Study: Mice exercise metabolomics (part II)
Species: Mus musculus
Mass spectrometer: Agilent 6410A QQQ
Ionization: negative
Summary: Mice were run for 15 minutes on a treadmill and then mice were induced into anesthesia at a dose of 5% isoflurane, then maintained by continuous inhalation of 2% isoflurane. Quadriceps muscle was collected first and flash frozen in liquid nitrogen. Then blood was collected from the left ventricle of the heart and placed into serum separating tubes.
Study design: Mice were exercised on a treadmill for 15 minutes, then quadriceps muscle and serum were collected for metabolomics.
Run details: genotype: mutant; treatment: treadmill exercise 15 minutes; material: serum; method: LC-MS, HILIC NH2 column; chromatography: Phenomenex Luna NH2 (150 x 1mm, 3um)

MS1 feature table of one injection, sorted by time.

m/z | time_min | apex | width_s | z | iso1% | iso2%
250.983 | 17.82 | 1.1e3 | 12 | - | - | -
364.892 | 17.82 | 1.0e3 | 12 | - | - | -
116.963 | 17.82 | 8.7e2 | 22 | - | - | -
509.092 | 17.82 | 8.5e2 | 9 | - | - | -
325.022 | 17.83 | 2.1e3 | 13 | - | - | -
233.925 | 17.83 | 1.7e3 | 15 | - | - | -
195.812 | 17.83 | 1.5e3 | 17 | - | - | -
248.048 | 17.83 | 1.1e3 | 16 | - | - | -
136.889 | 17.83 | 9.3e2 | 6 | - | - | -
236.863 | 17.83 | 9.3e2 | 7 | - | - | -
176.937 | 17.83 | 8.1e2 | 7 | - | - | -
487.285 | 17.85 | 1.4e3 | 20 | 1 | 33 | -
258.922 | 17.85 | 1.1e3 | 23 | - | - | -
345.091 | 17.85 | 1.0e3 | 16 | - | - | -
248.044 | 17.87 | 8.7e2 | 9 | - | - | -
268.903 | 17.87 | 8.1e2 | 12 | - | - | -
327.019 | 17.88 | 1.2e3 | 14 | - | - | -
339.038 | 17.88 | 9.2e2 | 18 | - | - | -
310.900 | 17.88 | 8.8e2 | 9 | - | - | -
520.928 | 17.92 | 1.9e3 | 18 | - | - | -
775.360 | 17.92 | 1.4e3 | 10 | 2 | 87 | -
459.929 | 17.92 | 9.3e2 | 19 | - | - | -
275.092 | 17.93 | 1.8e3 | 6 | - | - | -
556.907 | 17.93 | 9.7e2 | 5 | - | - | -
261.072 | 17.95 | 2.9e3 | 5 | - | - | -
357.091 | 17.95 | 8.9e2 | 25 | - | - | -
498.887 | 17.95 | 7.9e2 | 9 | - | - | -
516.885 | 17.97 | 7.8e2 | 14 | - | - | -
442.956 | 17.98 | 3.8e3 | 28 | - | - | -
466.998 | 17.98 | 2.5e3 | 26 | - | - | -
229.043 | 17.98 | 2.1e3 | 5 | - | - | -
496.893 | 17.98 | 1.2e3 | 26 | - | - | -
906.929 | 17.98 | 1.1e3 | 20 | - | - | -
480.913 | 17.98 | 8.9e2 | 13 | - | - | -
304.068 | 17.98 | 8.8e2 | 22 | - | - | -
460.926 | 18.00 | 3.1e3 | 26 | 1 | 17 | -
852.999 | 18.00 | 1.5e3 | 23 | 1 | 28 | -
890.955 | 18.00 | 9.8e2 | 17 | - | - | -
833.019 | 18.00 | 9.8e2 | 19 | - | - | -
556.902 | 18.00 | 9.1e2 | 9 | - | - | -
868.972 | 18.02 | 3.1e3 | 15 | 1 | 29 | 25
815.042 | 18.02 | 1.2e3 | 22 | 1 | 34 | -
484.974 | 18.02 | 1.2e3 | 25 | - | - | -
370.026 | 18.03 | 2.2e3 | 25 | - | - | -
846.928 | 18.03 | 1.3e3 | 21 | - | - | -
562.963 | 18.03 | 1.2e3 | 18 | - | - | -
406.002 | 18.03 | 9.3e2 | 26 | - | - | -
143.109 | 18.03 | 8.8e2 | 18 | - | - | -
868.976 | 18.05 | 2.5e3 | 23 | 1 | 36 | 31
580.969 | 18.05 | 2.1e3 | 18 | - | - | -
421.976 | 18.05 | 2.1e3 | 25 | - | - | -
844.932 | 18.05 | 1.8e3 | 16 | - | - | -
808.966 | 18.07 | 3.2e3 | 21 | 1 | 35 | 27
409.002 | 18.07 | 1.1e3 | 12 | - | - | -
1142.034 | 18.07 | 9.7e2 | 19 | 1 | 75 | -
433.293 | 18.07 | 9.0e2 | 10 | - | - | -
1179.021 | 18.07 | 7.9e2 | 10 | - | - | -
577.059 | 18.08 | 2.0e3 | 15 | 1 | 19 | -
541.100 | 18.08 | 1.8e3 | 16 | 1 | 29 | -
248.973 | 18.08 | 1.6e3 | 7 | - | - | -
451.015 | 18.08 | 1.5e3 | 26 | 1 | 29 | -
484.979 | 18.08 | 1.3e3 | 17 | - | - | -
136.035 | 18.08 | 1.2e3 | 18 | - | - | -
520.997 | 18.08 | 1.1e3 | 17 | - | - | -
792.996 | 18.10 | 2.5e3 | 23 | - | - | -
350.051 | 18.10 | 2.2e3 | 15 | - | - | -
446.967 | 18.10 | 1.9e3 | 8 | 1 | 33 | -
1092.079 | 18.10 | 1.2e3 | 11 | - | - | -
564.955 | 18.10 | 1.2e3 | 16 | - | - | -
143.111 | 18.10 | 1.1e3 | 6 | - | - | -
150.981 | 18.12 | 2.0e3 | 20 | - | - | -
408.006 | 18.12 | 2.0e3 | 20 | - | - | -
791.001 | 18.12 | 2.0e3 | 21 | 1 | 32 | -
1123.050 | 18.12 | 1.3e3 | 14 | 1 | 42 | 67
1082.589 | 18.12 | 1.2e3 | 11 | - | - | -
177.043 | 18.12 | 7.8e2 | 17 | - | - | -
1157.003 | 18.13 | 2.8e3 | 16 | 1 | 43 | 41
423.968 | 18.13 | 1.3e3 | 23 | - | - | -
1074.096 | 18.13 | 1.3e3 | 11 | - | - | -
696.404 | 18.13 | 1.1e3 | 9 | - | - | -
1179.043 | 18.13 | 8.8e2 | 16 | - | - | -
806.977 | 18.15 | 3.8e3 | 21 | 1 | 28 | -
907.066 | 18.15 | 3.2e3 | 12 | 2 | 58 | -
192.992 | 18.15 | 1.9e3 | 15 | - | - | -
797.010 | 18.15 | 1.2e3 | 12 | 1 | 38 | -
171.139 | 18.15 | 9.7e2 | 23 | - | - | -
1081.587 | 18.17 | 3.2e3 | 11 | - | - | -
173.015 | 18.17 | 1.9e3 | 19 | - | - | -
1073.102 | 18.17 | 1.7e3 | 12 | 2 | 80 | -
1122.050 | 18.17 | 1.6e3 | 16 | - | - | -
360.108 | 18.17 | 1.5e3 | 10 | - | - | -
926.042 | 18.17 | 1.4e3 | 13 | 2 | 68 | -
505.988 | 18.17 | 9.6e2 | 20 | 1 | 39 | -
918.558 | 18.17 | 9.2e2 | 12 | - | - | -
1141.030 | 18.18 | 2.4e3 | 17 | - | - | -
719.054 | 18.18 | 2.0e3 | 14 | 1 | 31 | -
138.982 | 18.18 | 1.7e3 | 19 | - | - | -
447.016 | 18.18 | 1.6e3 | 10 | - | - | -
1100.069 | 18.18 | 1.5e3 | 12 | 2 | 75 | -
899.078 | 18.18 | 1.5e3 | 13 | 2 | 75 | -
708.148 | 18.18 | 1.4e3 | 7 | 1 | 39 | -
1054.125 | 18.18 | 1.1e3 | 11 | 2 | 67 | -
1074.598 | 18.18 | 9.3e2 | 9 | - | - | -
496.898 | 18.18 | 8.2e2 | 9 | - | - | -
693.087 | 18.20 | 3.0e3 | 6 | - | - | -
654.127 | 18.20 | 1.5e3 | 16 | - | - | -
457.109 | 18.20 | 1.5e3 | 7 | - | - | -
703.072 | 18.20 | 1.4e3 | 16 | - | - | -
1087.097 | 18.20 | 1.2e3 | 15 | 1 | 53 | -
1092.577 | 18.20 | 8.6e2 | 12 | - | - | -
637.115 | 18.22 | 3.9e3 | 5 | 1 | 29 | -
711.099 | 18.22 | 1.6e3 | 7 | - | - | -
128.037 | 18.22 | 1.2e3 | 9 | - | - | -
739.051 | 18.22 | 9.9e2 | 18 | - | - | -
918.054 | 18.22 | 9.3e2 | 15 | 1 | 41 | -
146.047 | 18.23 | 1.5e3 | 9 | - | - | -
828.962 | 18.23 | 1.3e3 | 18 | - | - | -
462.968 | 18.23 | 8.5e2 | 13 | - | - | -
336.020 | 18.25 | 1.1e3 | 8 | - | - | -
171.142 | 18.28 | 8.7e2 | 5 | - | - | -
306.077 | 18.30 | 3.6e3 | 20 | 1 | 23 | -
261.060 | 18.33 | 1.3e3 | 21 | - | - | -
189.043 | 18.33 | 8.9e2 | 8 | - | - | -
274.055 | 18.35 | 1.4e3 | 17 | - | - | -
339.037 | 18.35 | 1.1e3 | 17 | - | - | -
331.103 | 18.35 | 8.6e2 | 10 | - | - | -
487.286 | 18.37 | 1.5e3 | 10 | - | - | -
250.981 | 18.38 | 1.2e3 | 18 | - | - | -
444.951 | 18.38 | 9.3e2 | 13 | - | - | -
255.826 | 18.38 | 8.7e2 | 6 | - | - | -
325.021 | 18.40 | 2.2e3 | 18 | - | - | -
195.814 | 18.40 | 1.5e3 | 12 | - | - | -
364.892 | 18.40 | 1.3e3 | 19 | - | - | -
116.965 | 18.40 | 8.0e2 | 12 | - | - | -
157.126 | 18.42 | 1.6e3 | 22 | - | - | -
339.034 | 18.42 | 1.4e3 | 7 | - | - | -
292.892 | 18.42 | 1.2e3 | 16 | - | - | -
214.915 | 18.42 | 1.1e3 | 18 | - | - | -
310.901 | 18.42 | 1.0e3 | 7 | - | - | -
345.091 | 18.45 | 1.2e3 | 17 | - | - | -
268.900 | 18.45 | 1.1e3 | 12 | - | - | -
143.108 | 18.45 | 7.9e2 | 12 | - | - | -
283.266 | 18.47 | 1.9e3 | 173 | - | - | -
327.018 | 18.47 | 1.5e3 | 13 | - | - | -
662.155 | 18.47 | 1.3e3 | 7 | - | - | -
336.899 | 18.47 | 1.1e3 | 33 | - | - | -
249.038 | 18.48 | 3.1e3 | 11 | - | - | -
157.015 | 18.48 | 1.9e3 | 7 | - | - | -
162.840 | 18.48 | 1.6e3 | 21 | - | - | -
136.937 | 18.48 | 1.5e3 | 19 | - | - | -
233.927 | 18.52 | 2.4e3 | 15 | - | - | -
234.923 | 18.52 | 2.0e3 | 20 | - | - | -
134.897 | 18.52 | 1.7e3 | 50 | - | - | -
196.912 | 18.52 | 9.0e2 | 16 | - | - | -
203.059 | 18.52 | 8.8e2 | 11 | - | - | -
268.905 | 18.52 | 8.6e2 | 7 | - | - | -
470.258 | 18.52 | 8.2e2 | 18 | - | - | -
366.889 | 18.52 | 8.0e2 | 15 | - | - | -
880.020 | 18.53 | 8.7e2 | 20 | - | - | -
134.930 | 18.53 | 8.1e2 | 8 | - | - | -
138.945 | 18.55 | 9.0e2 | 12 | - | - | -
347.207 | 18.57 | 1.2e3 | 21 | - | - | -
285.099 | 18.57 | 9.2e2 | 11 | - | - | -
256.239 | 18.57 | 8.1e2 | 38 | - | - | -
248.977 | 18.58 | 2.5e3 | 17 | - | - | -
205.037 | 18.58 | 2.3e3 | 8 | - | - | -
143.110 | 18.60 | 8.4e2 | 11 | - | - | -
417.096 | 18.62 | 1.0e3 | 11 | - | - | -
295.995 | 18.63 | 3.1e3 | 6 | - | - | -
87.011 | 18.63 | 2.9e3 | 10 | - | - | -
425.094 | 18.65 | 3.5e3 | 11 | 1 | 22 | 13
147.031 | 18.65 | 2.6e3 | 11 | - | - | -
228.977 | 18.65 | 2.5e3 | 7 | - | - | -
579.029 | 18.65 | 1.7e3 | 8 | - | - | -
196.038 | 18.65 | 1.4e3 | 9 | - | - | -
154.998 | 18.65 | 1.3e3 | 14 | - | - | -
539.069 | 18.65 | 1.1e3 | 7 | - | - | -
371.975 | 18.65 | 1.1e3 | 12 | - | - | -
302.913 | 18.65 | 1.1e3 | 9 | - | - | -
199.048 | 18.65 | 8.8e2 | 10 | - | - | -
300.021 | 18.67 | 9.3e2 | 10 | - | - | -
199.044 | 18.67 | 8.8e2 | 11 | - | - | -
179.032 | 18.67 | 8.1e2 | 7 | - | - | -
301.015 | 18.68 | 2.7e3 | 14 | - | - | -
410.083 | 18.68 | 1.4e3 | 13 | - | - | -
134.039 | 18.68 | 1.1e3 | 9 | - | - | -
424.097 | 18.70 | 1.1e3 | 9 | - | - | -
372.972 | 18.72 | 3.9e3 | 13 | 1 | 19 | -
157.126 | 18.72 | 1.2e3 | 12 | - | - | -
420.973 | 18.75 | 1.1e3 | 16 | - | - | -
404.999 | 18.75 | 8.3e2 | 8 | - | - | -
312.908 | 18.77 | 8.8e2 | 11 | - | - | -
458.930 | 18.77 | 8.4e2 | 9 | - | - | -
143.108 | 18.77 | 7.9e2 | 6 | - | - | -
171.142 | 18.80 | 8.9e2 | 35 | - | - | -
208.074 | 18.82 | 8.1e2 | 13 | - | - | -
339.033 | 18.82 | 7.9e2 | 7 | - | - | -
246.893 | 18.83 | 8.4e2 | 20 | - | - | -
274.055 | 18.87 | 1.2e3 | 20 | - | - | -
115.078 | 18.87 | 9.2e2 | 30 | - | - | -
132.939 | 18.88 | 1.7e3 | 77 | - | - | -
489.285 | 18.88 | 8.1e2 | 9 | - | - | -
138.943 | 18.92 | 1.0e3 | 50 | - | - | -
256.236 | 18.92 | 8.9e2 | 53 | - | - | -
136.939 | 18.93 | 1.5e3 | 7 | - | - | -
489.278 | 18.95 | 1.1e3 | 61 | - | - | -
132.937 | 18.98 | 1.3e3 | 16 | - | - | -
168.992 | 18.98 | 1.2e3 | 11 | - | - | -
211.932 | 18.98 | 7.8e2 | 17 | - | - | -
261.059 | 19.00 | 1.0e3 | 16 | - | - | -
229.016 | 19.00 | 9.8e2 | 11 | - | - | -
198.955 | 19.00 | 8.2e2 | 28 | - | - | -
248.974 | 19.02 | 2.4e3 | 57 | - | - | -
136.937 | 19.02 | 1.7e3 | 28 | - | - | -
160.844 | 19.02 | 1.6e3 | 23 | - | - | -
345.093 | 19.02 | 9.3e2 | 14 | - | - | -
249.037 | 19.03 | 3.0e3 | 57 | - | - | -
258.923 | 19.05 | 2.7e3 | 29 | 1 | 22 | -
250.982 | 19.05 | 1.3e3 | 20 | - | - | -
160.842 | 19.07 | 1.5e3 | 11 | - | - | -
197.810 | 19.08 | 2.3e3 | 61 | - | - | -
195.813 | 19.10 | 1.7e3 | 61 | - | - | -
248.045 | 19.10 | 1.0e3 | 35 | - | - | -
196.907 | 19.12 | 1.0e3 | 23 | - | - | -
274.054 | 19.13 | 1.3e3 | 37 | - | - | -
330.921 | 19.13 | 1.1e3 | 13 | - | - | -
110.900 | 19.13 | 8.5e2 | 22 | - | - | -
143.110 | 19.13 | 8.3e2 | 54 | - | - | -
157.125 | 19.17 | 1.7e3 | 47 | - | - | -
250.979 | 19.18 | 1.0e3 | 14 | - | - | -
372.971 | 19.18 | 8.1e2 | 32 | - | - | -
327.022 | 19.23 | 8.1e2 | 7 | - | - | -
325.021 | 19.25 | 2.2e3 | 52 | - | - | -
167.980 | 19.25 | 1.8e3 | 7 | - | - | -
255.826 | 19.25 | 1.0e3 | 6 | - | - | -
78.964 | 19.25 | 1.0e3 | 5 | - | - | -
192.026 | 19.25 | 9.9e2 | 9 | - | - | -
444.239 | 19.25 | 8.1e2 | 23 | - | - | -
138.944 | 19.27 | 8.2e2 | 15 | - | - | -
345.090 | 19.28 | 1.2e3 | 36 | - | - | -
297.823 | 19.28 | 1.1e3 | 19 | - | - | -
364.891 | 19.30 | 2.2e3 | 50 | 1 | 30 | -
209.936 | 19.32 | 1.7e3 | 48 | - | - | -
219.846 | 19.32 | 1.2e3 | 36 | - | - | -
489.277 | 19.32 | 9.6e2 | 15 | - | - | -
306.081 | 19.33 | 2.0e3 | 7 | - | - | -
255.823 | 19.33 | 1.4e3 | 10 | - | - | -
176.047 | 19.33 | 9.8e2 | 46 | - | - | -
297.825 | 19.33 | 9.5e2 | 10 | - | - | -
160.843 | 19.35 | 1.8e3 | 11 | - | - | -
257.821 | 19.35 | 1.4e3 | 47 | - | - | -
234.923 | 19.37 | 2.4e3 | 10 | - | - | -
171.140 | 19.37 | 1.1e3 | 21 | - | - | -
327.019 | 19.38 | 9.2e2 | 20 | - | - | -
250.983 | 19.40 | 1.0e3 | 16 | - | - | -
261.062 | 19.42 | 1.1e3 | 14 | - | - | -
470.257 | 19.43 | 8.6e2 | 22 | - | - | -
503.998 | 19.45 | 1.8e3 | 8 | 1 | 19 | -
346.058 | 19.45 | 1.8e3 | 8 | - | - | -
173.960 | 19.45 | 1.4e3 | 68 | - | - | -
537.910 | 19.45 | 1.4e3 | 8 | - | - | -
521.937 | 19.45 | 1.3e3 | 8 | - | - | -
483.982 | 19.45 | 1.2e3 | 9 | - | - | -
501.947 | 19.45 | 9.9e2 | 10 | - | - | -
408.011 | 19.45 | 8.9e2 | 10 | - | - | -
156.947 | 19.45 | 8.3e2 | 16 | - | - | -
448.005 | 19.47 | 3.8e3 | 9 | 1 | 22 | -
194.910 | 19.47 | 1.6e3 | 46 | - | - | -
499.956 | 19.47 | 1.5e3 | 8 | - | - | -
261.058 | 19.47 | 1.2e3 | 40 | - | - | -
853.051 | 19.47 | 8.1e2 | 6 | - | - | -
248.047 | 19.48 | 9.6e2 | 19 | - | - | -
192.029 | 19.48 | 9.0e2 | 6 | - | - | -
196.908 | 19.50 | 1.5e3 | 26 | - | - | -
176.048 | 19.52 | 9.4e2 | 13 | - | - | -
233.926 | 19.53 | 3.3e3 | 50 | - | - | -
292.893 | 19.53 | 2.2e3 | 52 | - | - | -
192.024 | 19.53 | 9.4e2 | 6 | - | - | -
433.296 | 19.55 | 1.3e3 | 86 | - | - | -
255.824 | 19.55 | 1.3e3 | 9 | - | - | -
310.903 | 19.57 | 1.8e3 | 50 | - | - | -
234.925 | 19.58 | 2.9e3 | 47 | - | - | -
330.920 | 19.58 | 1.2e3 | 7 | - | - | -
214.915 | 19.58 | 1.1e3 | 8 | - | - | -
418.112 | 19.60 | 2.6e3 | 7 | 1 | 21 | -
196.905 | 19.60 | 1.1e3 | 9 | - | - | -
214.917 | 19.63 | 1.3e3 | 26 | - | - | -
503.277 | 19.63 | 1.2e3 | 64 | - | - | -
285.105 | 19.63 | 8.5e2 | 14 | - | - | -
136.937 | 19.65 | 2.3e3 | 31 | - | - | -
997.014 | 19.65 | 1.1e3 | 49 | - | - | -
806.987 | 19.65 | 8.5e2 | 12 | - | - | -
198.954 | 19.65 | 8.1e2 | 8 | - | - | -
258.922 | 19.67 | 3.3e3 | 41 | - | - | -
489.281 | 19.67 | 1.2e3 | 20 | - | - | -
396.866 | 19.67 | 1.1e3 | 19 | - | - | -
1040.037 | 19.67 | 1.0e3 | 62 | - | - | -
214.923 | 19.72 | 1.4e3 | 4 | - | - | -
176.055 | 19.73 | 9.8e2 | 4 | - | - | -
487.285 | 19.80 | 1.8e3 | 123 | - | - | -
426.024 | 19.80 | 1.7e3 | 12 | - | - | -
173.957 | 19.80 | 1.4e3 | 5 | - | - | -
234.925 | 19.82 | 2.8e3 | 11 | - | - | -
287.916 | 19.82 | 1.8e3 | 14 | - | - | -
59.016 | 19.82 | 1.4e3 | 12 | - | - | -
366.886 | 19.82 | 1.1e3 | 5 | - | - | -
196.904 | 19.82 | 1.1e3 | 6 | - | - | -
211.929 | 19.82 | 9.4e2 | 7 | - | - | -
248.045 | 19.82 | 8.0e2 | 8 | - | - | -
194.906 | 19.83 | 1.2e3 | 8 | - | - | -
115.079 | 19.83 | 8.2e2 | 38 | - | - | -
489.283 | 19.87 | 1.1e3 | 31 | - | - | -
250.981 | 19.87 | 1.1e3 | 7 | - | - | -
138.944 | 19.87 | 9.1e2 | 16 | - | - | -
255.235 | 19.88 | 3.7e3 | 18 | 1 | 21 | -
283.266 | 19.88 | 1.9e3 | 10 | - | - | -
294.996 | 19.88 | 1.5e3 | 43 | 1 | 18 | -
345.091 | 19.88 | 9.4e2 | 37 | - | - | -
380.021 | 19.90 | 1.1e3 | 7 | - | - | -
259.924 | 19.90 | 8.3e2 | 20 | - | - | -
257.820 | 19.92 | 1.3e3 | 8 | - | - | -
330.920 | 19.92 | 1.3e3 | 11 | 1 | 33 | -
257.926 | 19.92 | 9.4e2 | 8 | - | - | -
327.020 | 19.93 | 9.6e2 | 51 | - | - | -
314.905 | 19.93 | 9.4e2 | 10 | - | - | -
310.905 | 19.95 | 1.9e3 | 12 | - | - | -
162.844 | 19.95 | 1.6e3 | 6 | - | - | -
255.825 | 19.95 | 1.4e3 | 23 | - | - | -
176.048 | 19.97 | 1.1e3 | 41 | - | - | -
345.014 | 19.98 | 1.5e3 | 10 | - | - | -
339.027 | 19.98 | 1.0e3 | 7 | - | - | -
116.969 | 19.98 | 8.1e2 | 8 | - | - | -
199.808 | 20.00 | 1.3e3 | 46 | - | - | -
132.940 | 20.00 | 1.2e3 | 38 | - | - | -
339.034 | 20.00 | 1.1e3 | 27 | - | - | -
335.907 | 20.00 | 7.9e2 | 23 | - | - | -
257.930 | 20.02 | 1.0e3 | 23 | - | - | -
250.981 | 20.02 | 1.0e3 | 23 | - | - | -
259.819 | 20.02 | 7.9e2 | 13 | - | - | -
211.935 | 20.03 | 9.7e2 | 17 | - | - | -
396.868 | 20.05 | 1.3e3 | 30 | - | - | -
214.916 | 20.07 | 1.9e3 | 24 | - | - | -
195.813 | 20.07 | 1.8e3 | 72 | - | - | -
287.915 | 20.08 | 2.3e3 | 90 | - | - | -
197.810 | 20.08 | 2.2e3 | 105 | - | - | -
157.125 | 20.08 | 1.4e3 | 19 | - | - | -
257.822 | 20.10 | 1.4e3 | 59 | - | - | -
462.070 | 20.10 | 1.3e3 | 8 | - | - | -
297.826 | 20.10 | 1.2e3 | 26 | - | - | -
261.061 | 20.10 | 1.2e3 | 34 | - | - | -
233.927 | 20.12 | 3.3e3 | 23 | - | - | -
162.841 | 20.12 | 2.0e3 | 51 | - | - | -
173.962 | 20.12 | 1.4e3 | 21 | - | - | -
219.848 | 20.12 | 1.1e3 | 62 | - | - | -
312.910 | 20.13 | 2.4e3 | 23 | - | - | -
196.908 | 20.13 | 1.3e3 | 23 | - | - | -
503.283 | 20.13 | 8.8e2 | 13 | - | - | -
325.022 | 20.15 | 1.7e3 | 48 | - | - | -
157.127 | 20.15 | 1.2e3 | 8 | - | - | -
299.822 | 20.15 | 8.8e2 | 24 | - | - | -
160.845 | 20.17 | 1.8e3 | 27 | - | - | -
337.900 | 20.17 | 1.0e3 | 19 | - | - | -
314.910 | 20.18 | 9.6e2 | 8 | - | - | -
209.935 | 20.20 | 1.8e3 | 13 | - | - | -
194.908 | 20.20 | 1.2e3 | 15 | - | - | -
274.052 | 20.20 | 9.8e2 | 10 | - | - | -
461.273 | 20.22 | 9.3e2 | 42 | - | - | -
290.914 | 20.22 | 8.0e2 | 6 | - | - | -
174.958 | 20.23 | 1.9e3 | 14 | - | - | -
255.235 | 20.27 | 3.6e3 | 53 | 1 | 24 | -
116.963 | 20.27 | 8.1e2 | 20 | - | - | -
212.932 | 20.28 | 8.6e2 | 24 | - | - | -
257.820 | 20.30 | 1.6e3 | 12 | - | - | -
289.912 | 20.30 | 1.1e3 | 98 | - | - | -
339.037 | 20.30 | 1.1e3 | 14 | - | - | -
749.250 | 20.30 | 9.4e2 | 10 | 1 | 61 | -
248.974 | 20.32 | 1.9e3 | 37 | - | - | -
214.919 | 20.32 | 1.6e3 | 14 | - | - | -
198.956 | 20.32 | 8.5e2 | 31 | - | - | -
134.896 | 20.32 | 8.3e2 | 13 | - | - | -
209.939 | 20.33 | 1.9e3 | 34 | - | - | -
160.844 | 20.33 | 1.6e3 | 38 | - | - | -
335.907 | 20.38 | 7.9e2 | 6 | - | - | -
256.242 | 20.38 | 7.8e2 | 8 | - | - | -
285.101 | 20.40 | 8.5e2 | 15 | - | - | -
283.266 | 20.42 | 1.7e3 | 50 | - | - | -
489.282 | 20.42 | 1.1e3 | 40 | - | - | -
248.978 | 20.45 | 1.7e3 | 7 | - | - | -
290.909 | 20.45 | 8.7e2 | 35 | - | - | -
257.926 | 20.47 | 1.1e3 | 18 | - | - | -
138.941 | 20.47 | 7.9e2 | 12 | - | - | -
261.057 | 20.48 | 8.6e2 | 7 | - | - | -
248.046 | 20.48 | 8.0e2 | 38 | - | - | -
503.278 | 20.50 | 1.2e3 | 69 | - | - | -
211.935 | 20.52 | 8.7e2 | 16 | - | - | -
250.983 | 20.52 | 8.1e2 | 27 | - | - | -
332.918 | 20.53 | 9.1e2 | 29 | - | - | -
209.937 | 20.55 | 1.9e3 | 47 | - | - | -
230.918 | 20.55 | 8.0e2 | 32 | - | - | -
259.923 | 20.57 | 1.3e3 | 38 | - | - | -
